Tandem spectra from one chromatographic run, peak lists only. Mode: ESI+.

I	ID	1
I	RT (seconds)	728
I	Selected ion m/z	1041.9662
158.962 / 8
226.950 / 28
294.219 / 5
294.935 / 8
362.923 / 18
430.912 / 11
494.570 / 4
495.555 / 6
498.895 / 5
524.835 / 4
530.184 / 4
532.469 / 100
533.470 / 36
537.483 / 8
566.883 / 6
770.840 / 5
906.831 / 7
974.797 / 5

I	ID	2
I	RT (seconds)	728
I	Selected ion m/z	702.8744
95.047 / 12
127.001 / 10
158.962 / 29
226.950 / 100
294.933 / 19
362.928 / 24
397.129 / 10
430.914 / 78
431.906 / 18
466.524 / 10
494.562 / 29
498.906 / 24
532.474 / 19
564.496 / 11
566.882 / 10
631.528 / 11
632.505 / 12
700.574 / 11

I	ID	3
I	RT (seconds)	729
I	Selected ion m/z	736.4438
158.962 / 16
226.951 / 100
243.081 / 24
301.132 / 20
362.923 / 12
362.953 / 11
364.962 / 15
371.201 / 10
430.915 / 33
458.262 / 10
495.567 / 15
498.908 / 15
525.374 / 13
532.466 / 24
609.436 / 44
699.011 / 11
733.476 / 11
733.523 / 14

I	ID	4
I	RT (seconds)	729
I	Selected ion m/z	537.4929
181.083 / 6
196.205 / 5
243.209 / 7
261.241 / 9
336.921 / 9
452.304 / 7
455.369 / 7
489.800 / 6
517.483 / 8
518.376 / 6
518.487 / 8
519.496 / 8
520.578 / 16
533.471 / 12
534.475 / 100
534.587 / 9
535.480 / 35
535.588 / 7

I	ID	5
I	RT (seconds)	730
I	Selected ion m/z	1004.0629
226.954 / 35
242.152 / 6
362.927 / 14
437.859 / 5
450.000 / 7
494.564 / 100
495.216 / 5
495.401 / 11
495.567 / 30
496.574 / 11
498.899 / 6
506.473 / 6
521.590 / 5
532.468 / 8
581.344 / 6
838.841 / 7
902.559 / 6
1002.507 / 6

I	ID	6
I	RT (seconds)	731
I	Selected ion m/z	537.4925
95.078 / 8
236.249 / 10
240.269 / 8
270.273 / 8
270.319 / 8
284.325 / 17
469.917 / 8
487.462 / 9
520.532 / 12
520.585 / 26
521.591 / 10
534.323 / 8
534.480 / 51
535.174 / 8
535.404 / 9
535.483 / 50
535.582 / 11
537.485 / 100

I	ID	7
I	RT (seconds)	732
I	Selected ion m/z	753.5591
226.948 / 13
243.942 / 17
301.212 / 8
407.381 / 9
420.819 / 8
471.156 / 8
495.568 / 11
496.571 / 11
591.481 / 8
709.381 / 33
710.382 / 10
711.379 / 22
712.383 / 14
749.571 / 14
749.664 / 7
751.530 / 15
751.818 / 9
753.552 / 100

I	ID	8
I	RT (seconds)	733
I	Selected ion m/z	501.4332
90.979 / 10
158.962 / 12
158.999 / 6
160.116 / 6
182.892 / 6
226.950 / 100
252.873 / 6
262.241 / 6
294.936 / 13
327.230 / 6
352.810 / 8
363.943 / 8
388.848 / 13
430.927 / 7
431.912 / 6
434.891 / 6
498.482 / 6
501.433 / 29

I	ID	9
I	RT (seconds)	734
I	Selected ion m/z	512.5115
226.211 / 10
236.237 / 17
242.246 / 40
243.249 / 15
252.267 / 44
253.269 / 11
264.264 / 19
265.275 / 10
270.279 / 52
282.274 / 11
288.292 / 11
492.480 / 29
493.479 / 23
494.493 / 100
495.494 / 37
496.502 / 17
509.585 / 55
510.587 / 37

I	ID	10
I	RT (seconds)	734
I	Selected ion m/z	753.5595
146.110 / 61
208.831 / 59
226.952 / 68
240.247 / 42
243.944 / 54
278.050 / 39
353.263 / 40
362.927 / 44
430.911 / 66
494.542 / 39
616.500 / 38
627.425 / 40
709.380 / 100
710.380 / 95
711.381 / 82
712.377 / 60
751.526 / 54
751.567 / 44

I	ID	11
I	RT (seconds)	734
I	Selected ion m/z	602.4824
226.950 / 9
264.266 / 5
284.298 / 5
294.934 / 6
362.923 / 5
363.922 / 5
475.104 / 5
532.470 / 38
533.468 / 13
534.485 / 100
535.489 / 32
536.498 / 14
537.510 / 9
566.899 / 5
567.890 / 5
570.873 / 5
588.519 / 5
599.368 / 5

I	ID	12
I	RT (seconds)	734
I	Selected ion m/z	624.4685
151.123 / 8
158.967 / 7
176.103 / 7
187.053 / 7
254.278 / 11
282.308 / 12
311.298 / 8
340.356 / 7
401.940 / 7
520.323 / 7
520.583 / 7
556.471 / 100
556.540 / 9
557.474 / 41
558.476 / 31
621.419 / 8
622.455 / 7
622.503 / 9

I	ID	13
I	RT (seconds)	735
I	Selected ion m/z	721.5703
184.893 / 3
226.951 / 6
326.896 / 3
348.228 / 3
366.273 / 4
430.913 / 3
466.531 / 4
467.542 / 4
556.467 / 4
588.492 / 3
685.429 / 3
712.078 / 3
718.819 / 6
719.502 / 3
719.617 / 3
719.683 / 3
719.814 / 9
721.561 / 100

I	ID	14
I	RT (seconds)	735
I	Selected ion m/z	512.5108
208.207 / 25
236.239 / 14
240.265 / 11
242.249 / 17
252.267 / 30
264.267 / 30
270.279 / 60
288.290 / 15
474.468 / 11
477.488 / 11
492.476 / 25
493.482 / 12
494.494 / 90
495.496 / 30
496.496 / 18
509.582 / 37
510.584 / 24
512.506 / 100

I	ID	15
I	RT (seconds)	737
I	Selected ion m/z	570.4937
158.961 / 26
226.952 / 100
228.964 / 20
274.250 / 20
275.167 / 20
283.319 / 28
294.942 / 35
362.927 / 88
363.929 / 43
430.913 / 63
431.926 / 25
437.198 / 22
456.836 / 30
505.340 / 28
566.888 / 24
567.640 / 22
567.871 / 24
568.463 / 31

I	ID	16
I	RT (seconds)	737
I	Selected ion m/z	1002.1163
123.033 / 6
226.949 / 27
227.964 / 6
285.238 / 6
362.927 / 7
430.909 / 7
466.536 / 10
467.533 / 8
494.565 / 100
495.568 / 26
496.570 / 7
498.901 / 7
522.605 / 9
556.472 / 7
594.840 / 7
634.869 / 8
735.518 / 6
770.838 / 7

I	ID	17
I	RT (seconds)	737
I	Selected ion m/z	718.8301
226.953 / 55
263.157 / 37
326.341 / 46
336.231 / 44
366.262 / 43
378.907 / 46
379.927 / 45
447.897 / 44
456.836 / 39
464.401 / 44
466.532 / 100
507.423 / 48
515.881 / 53
518.567 / 37
583.888 / 44
614.564 / 39
634.858 / 38
716.555 / 41

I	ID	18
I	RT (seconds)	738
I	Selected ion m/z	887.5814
226.948 / 15
430.918 / 6
459.215 / 8
494.565 / 11
515.236 / 6
516.243 / 7
575.262 / 13
576.268 / 6
593.270 / 6
809.545 / 7
825.543 / 12
826.520 / 6
827.541 / 10
828.545 / 8
830.575 / 5
855.548 / 6
885.552 / 100
885.651 / 9

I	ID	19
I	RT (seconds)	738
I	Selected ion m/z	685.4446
107.965 / 2
136.107 / 2
158.963 / 3
205.108 / 2
226.949 / 7
304.224 / 2
344.189 / 3
354.254 / 2
379.938 / 2
388.168 / 2
397.200 / 3
497.308 / 2
539.615 / 2
608.096 / 2
618.516 / 2
619.504 / 3
683.437 / 3
685.435 / 100

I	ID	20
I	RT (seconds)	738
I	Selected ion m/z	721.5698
123.068 / 11
175.950 / 9
226.950 / 22
235.122 / 9
353.329 / 10
379.911 / 10
495.566 / 15
533.336 / 10
539.472 / 9
583.878 / 11
589.490 / 10
685.140 / 8
685.432 / 100
685.859 / 9
686.425 / 13
718.807 / 17
719.470 / 9
719.573 / 15

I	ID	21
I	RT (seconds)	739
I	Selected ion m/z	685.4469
158.963 / 1
226.949 / 2
362.931 / 1
685.437 / 100

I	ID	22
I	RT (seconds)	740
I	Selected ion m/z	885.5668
158.968 / 3
226.951 / 4
243.936 / 2
473.226 / 3
494.564 / 4
515.250 / 3
516.236 / 3
533.272 / 2
547.267 / 4
575.266 / 6
576.268 / 3
753.557 / 2
810.537 / 2
825.538 / 8
826.532 / 5
827.537 / 10
828.557 / 3
885.556 / 100

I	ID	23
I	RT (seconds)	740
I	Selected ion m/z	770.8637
108.080 / 16
158.963 / 40
226.951 / 100
227.954 / 14
271.895 / 11
320.853 / 10
346.843 / 10
362.928 / 18
363.930 / 14
390.305 / 10
430.911 / 44
431.916 / 14
498.900 / 31
498.960 / 11
505.126 / 11
566.891 / 24
634.880 / 15
636.877 / 10

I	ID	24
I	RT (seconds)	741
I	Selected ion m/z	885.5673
219.095 / 15
225.135 / 20
226.951 / 100
227.143 / 16
333.211 / 19
362.923 / 16
474.233 / 20
515.242 / 32
534.505 / 18
547.268 / 17
575.268 / 47
576.262 / 37
593.271 / 34
825.524 / 54
826.533 / 40
827.543 / 33
828.557 / 32
853.588 / 17

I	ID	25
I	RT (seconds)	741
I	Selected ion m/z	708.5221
163.004 / 10
185.119 / 10
439.201 / 34
495.264 / 100
496.266 / 32
497.264 / 19
498.912 / 10
551.329 / 48
552.331 / 16
570.487 / 18
607.387 / 26
608.401 / 12
663.452 / 88
664.458 / 19
704.517 / 11
704.853 / 10
705.467 / 11
706.490 / 13

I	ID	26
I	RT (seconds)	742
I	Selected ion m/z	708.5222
277.173 / 10
430.920 / 13
439.195 / 43
440.211 / 14
495.262 / 98
496.265 / 73
497.271 / 19
551.326 / 59
552.326 / 25
607.386 / 38
608.384 / 14
663.452 / 100
664.455 / 39
665.454 / 13
687.459 / 11
705.141 / 12
705.482 / 14
706.129 / 18

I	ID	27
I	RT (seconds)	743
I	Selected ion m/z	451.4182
164.920 / 85
183.212 / 100
226.954 / 73
228.263 / 73
244.915 / 92
296.328 / 73
411.951 / 90
417.000 / 87
449.206 / 100

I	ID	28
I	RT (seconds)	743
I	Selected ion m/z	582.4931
158.963 / 37
218.109 / 44
226.955 / 100
228.961 / 43
250.255 / 49
284.317 / 42
295.271 / 38
362.922 / 54
379.922 / 43
446.890 / 35
451.396 / 45
496.562 / 57
579.519 / 28
580.421 / 38
580.522 / 32
580.635 / 44

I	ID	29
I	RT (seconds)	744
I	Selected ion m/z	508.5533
146.115 / 25
155.068 / 32
201.202 / 32
236.236 / 33
256.259 / 68
264.270 / 41
265.268 / 37
267.257 / 30
270.275 / 30
282.281 / 27
284.298 / 40
371.175 / 38
441.962 / 32
459.549 / 25
492.475 / 76
493.471 / 27
494.486 / 100
506.557 / 40

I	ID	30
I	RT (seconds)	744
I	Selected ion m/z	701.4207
158.963 / 67
169.103 / 14
213.819 / 12
226.950 / 100
276.237 / 12
362.930 / 18
397.292 / 12
430.914 / 83
432.918 / 10
444.989 / 11
498.902 / 28
499.907 / 12
566.884 / 26
568.890 / 10
586.500 / 12
598.489 / 16
686.442 / 12
699.571 / 14

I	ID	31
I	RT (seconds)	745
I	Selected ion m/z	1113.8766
226.945 / 9
294.936 / 4
313.275 / 4
362.924 / 9
386.183 / 4
430.917 / 4
451.400 / 7
452.516 / 20
453.517 / 6
498.896 / 5
534.488 / 6
685.433 / 100
686.438 / 37
687.441 / 18
688.448 / 6
854.353 / 4
974.809 / 4
1110.781 / 5

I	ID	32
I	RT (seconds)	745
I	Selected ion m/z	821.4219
110.859 / 5
154.118 / 6
161.105 / 19
162.113 / 11
226.950 / 20
242.920 / 5
326.884 / 6
329.252 / 5
428.505 / 6
455.793 / 5
471.366 / 5
488.326 / 6
607.331 / 5
685.434 / 100
685.533 / 6
686.438 / 36
687.444 / 20
821.417 / 7

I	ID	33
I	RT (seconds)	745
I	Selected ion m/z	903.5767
158.962 / 21
226.947 / 100
294.934 / 42
362.924 / 27
430.909 / 23
498.897 / 35
515.249 / 32
516.238 / 24
519.240 / 20
520.241 / 25
522.251 / 25
575.256 / 58
576.272 / 27
606.282 / 37
634.873 / 26
661.297 / 59
662.299 / 27
770.847 / 26

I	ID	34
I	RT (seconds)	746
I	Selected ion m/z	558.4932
216.917 / 18
241.207 / 17
284.898 / 16
304.272 / 14
324.351 / 12
352.887 / 21
357.147 / 20
362.928 / 17
493.475 / 13
504.189 / 15
512.383 / 13
554.867 / 15
555.365 / 16
555.838 / 13
556.348 / 19
556.461 / 100
556.532 / 15
556.892 / 16

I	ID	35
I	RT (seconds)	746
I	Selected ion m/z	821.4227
159.086 / 6
161.109 / 7
162.104 / 7
163.119 / 6
226.952 / 16
287.200 / 6
300.892 / 7
426.335 / 7
494.555 / 6
511.324 / 6
685.432 / 100
686.254 / 6
686.438 / 67
687.430 / 28
703.452 / 6
711.775 / 6
727.456 / 6
753.556 / 6

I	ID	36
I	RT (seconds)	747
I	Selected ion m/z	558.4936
95.081 / 24
119.090 / 25
226.945 / 37
240.258 / 18
248.237 / 22
284.330 / 20
289.129 / 19
305.171 / 19
331.255 / 18
354.878 / 18
420.886 / 18
426.318 / 22
488.878 / 19
505.185 / 25
538.495 / 26
540.589 / 21
555.353 / 18
556.468 / 100

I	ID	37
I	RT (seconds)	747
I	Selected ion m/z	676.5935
94.027 / 16
158.966 / 19
166.044 / 12
226.950 / 17
242.922 / 11
252.055 / 11
363.315 / 11
439.194 / 38
453.334 / 11
495.265 / 44
551.329 / 23
552.325 / 12
574.473 / 11
575.493 / 24
588.500 / 11
663.448 / 100
664.461 / 17
674.561 / 15

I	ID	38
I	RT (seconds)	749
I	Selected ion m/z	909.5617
158.960 / 18
226.949 / 40
249.152 / 12
294.948 / 13
362.926 / 24
430.911 / 28
437.167 / 8
498.895 / 22
522.247 / 10
537.213 / 9
566.884 / 17
634.873 / 16
634.881 / 17
674.868 / 8
770.848 / 11
838.831 / 9
906.573 / 14
907.533 / 100

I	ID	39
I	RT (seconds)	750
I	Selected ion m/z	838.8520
90.980 / 9
123.006 / 10
158.965 / 18
175.120 / 12
226.948 / 100
227.955 / 10
257.255 / 8
294.936 / 11
305.321 / 8
362.923 / 15
384.287 / 7
430.917 / 21
566.888 / 20
567.885 / 10
634.879 / 20
702.858 / 26
736.564 / 8
770.853 / 12

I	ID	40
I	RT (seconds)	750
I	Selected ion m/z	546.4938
107.085 / 36
109.103 / 34
122.092 / 42
133.101 / 32
145.111 / 33
158.963 / 100
172.937 / 31
260.243 / 31
261.213 / 34
503.484 / 36
508.554 / 32
511.321 / 35
511.834 / 40
530.496 / 78
531.462 / 35
543.840 / 33
544.478 / 44
544.539 / 49

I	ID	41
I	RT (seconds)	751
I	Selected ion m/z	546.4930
134.098 / 3
148.111 / 3
151.113 / 3
162.979 / 3
218.125 / 3
226.958 / 3
259.024 / 3
267.314 / 3
458.840 / 3
503.010 / 3
512.483 / 3
522.926 / 4
530.521 / 4
531.495 / 4
543.387 / 3
544.389 / 4
544.509 / 3
546.493 / 100

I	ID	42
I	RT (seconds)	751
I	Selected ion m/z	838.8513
109.105 / 7
135.091 / 7
138.054 / 8
141.156 / 9
158.967 / 7
226.953 / 100
227.965 / 18
294.940 / 10
315.203 / 7
362.930 / 30
430.919 / 29
498.906 / 8
524.502 / 7
566.900 / 32
634.888 / 20
702.873 / 12
705.901 / 7
771.389 / 8

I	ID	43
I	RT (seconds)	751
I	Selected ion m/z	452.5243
111.116 / 6
294.938 / 7
308.112 / 7
371.162 / 6
452.526 / 100

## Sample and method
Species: Cyanobacteria
MS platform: maXis
Preparation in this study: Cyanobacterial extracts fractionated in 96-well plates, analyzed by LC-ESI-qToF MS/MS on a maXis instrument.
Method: LC-ESI-qToF MS/MS, maXis
Title: Cyanobacteria
